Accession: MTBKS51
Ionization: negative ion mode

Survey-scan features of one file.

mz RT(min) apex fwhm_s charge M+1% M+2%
115.918 6.36 1.6e1 3 - - -
135.907 6.36 5.1e0 4 - - -
179.105 6.37 2.7e1 4 - - -
135.117 6.37 7.1e0 4 - - -
179.109 6.38 2.8e1 8 - - -
339.098 6.38 7.5e0 4 - - -
160.843 6.38 6.1e0 4 - - -
161.050 6.38 4.1e0 4 - - -
145.928 6.39 1.6e1 6 - - -
185.035 6.39 1.2e1 4 - - -
520.333 6.39 1.0e1 7 - - -
101.026 6.39 6.1e0 5 - - -
180.891 6.39 4.1e0 3 - - -
100.933 6.40 1.8e1 18 - - -
617.243 6.40 1.3e1 6 - - -
173.872 6.40 1.1e1 11 - - -
712.065 6.41 1.1e1 2 - - -
118.985 6.41 5.5e0 4 - - -
677.133 6.43 1.7e1 5 - - -
612.118 6.43 1.2e1 6 - - -
112.980 6.44 6.1e0 6 - - -
147.893 6.45 4.1e0 4 - - -
174.877 6.46 1.1e1 4 - - -
134.980 6.46 8.8e0 3 - - -
123.904 6.46 8.7e0 6 - - -
144.924 6.47 9.4e0 5 - - -
103.917 6.48 1.2e1 4 - - -
114.933 6.48 1.0e1 9 - - -
127.875 6.48 9.5e0 5 - - -
118.997 6.48 7.1e0 4 - - -
478.124 6.49 1.8e1 6 - - -
262.858 6.49 8.7e0 6 - - -
751.426 6.49 5.1e0 2 - - -
115.921 6.50 2.3e1 9 - - -
146.938 6.51 1.4e1 5 - - -
162.844 6.52 6.1e0 7 - - -
545.338 6.53 8.1e0 5 - - -
122.903 6.53 3.0e0 4 - - -
102.949 6.55 2.6e1 8 - - -
100.926 6.55 1.0e1 6 - - -
118.992 6.55 6.1e0 5 - - -
677.152 6.56 1.5e1 5 - - -
127.869 6.57 1.3e1 6 - - -
225.109 6.57 6.1e0 6 - - -
162.984 6.58 1.0e1 4 - - -
218.870 6.59 9.2e0 8 - - -
135.904 6.59 7.1e0 4 - - -
620.323 6.60 8.1e0 3 - - -
134.897 6.61 9.1e0 7 - - -
100.932 6.63 1.3e1 9 - - -
492.108 6.63 1.2e1 4 - - -
123.904 6.63 9.9e0 6 - - -
183.014 6.64 1.4e1 5 - - -
563.341 6.64 8.1e0 5 - - -
603.352 6.65 1.3e1 5 - - -
118.992 6.65 8.1e0 4 - - -
262.860 6.65 5.1e0 3 - - -
114.937 6.65 8.2e0 6 - - -
125.878 6.67 2.0e1 4 - - -
490.125 6.67 1.9e1 5 - - -
178.974 6.67 1.1e1 6 - - -
228.151 6.67 7.1e0 3 - - -
102.947 6.68 2.9e1 2 - - -
164.897 6.68 4.1e0 3 - - -
115.920 6.69 2.4e1 12 - - -
162.987 6.70 1.5e1 6 - - -
507.107 6.70 1.2e1 4 - - -
122.894 6.70 7.1e0 10 - - -
162.982 6.71 1.5e1 9 - - -
136.909 6.71 6.3e0 3 - - -
117.929 6.71 1.8e1 21 - - -
183.017 6.73 1.6e1 3 - - -
369.178 6.73 5.1e0 4 - - -
146.938 6.74 2.0e1 6 - - -
143.991 6.76 3.0e0 6 - - -
190.926 6.77 1.0e1 6 - - -
112.983 6.78 8.1e0 6 - - -
161.860 6.78 6.1e0 4 - - -
352.855 6.78 5.1e0 7 - - -
115.923 6.79 2.7e1 5 - - -
137.009 6.81 3.9e1 29 - - -
444.132 6.81 3.5e1 5 - - -
144.920 6.81 1.5e1 14 - - -
183.014 6.81 1.2e1 4 - - -
103.920 6.82 1.5e1 21 - - -
605.352 6.82 9.2e0 6 - - -
102.951 6.82 2.2e1 5 - - -
100.931 6.82 2.0e1 3 - - -
603.339 6.82 1.6e1 7 - - -
143.991 6.82 3.0e0 6 - - -
178.978 6.83 1.1e1 7 - - -
127.870 6.84 1.6e1 9 - - -
118.993 6.84 1.1e1 11 - - -
225.894 6.84 6.1e0 5 - - -
444.140 6.87 2.7e1 4 - - -
174.872 6.87 9.1e0 8 - - -
100.936 6.88 1.6e1 4 - - -
519.308 6.88 5.1e0 6 - - -
118.989 6.89 8.1e0 3 - - -
136.902 6.89 5.1e0 7 - - -
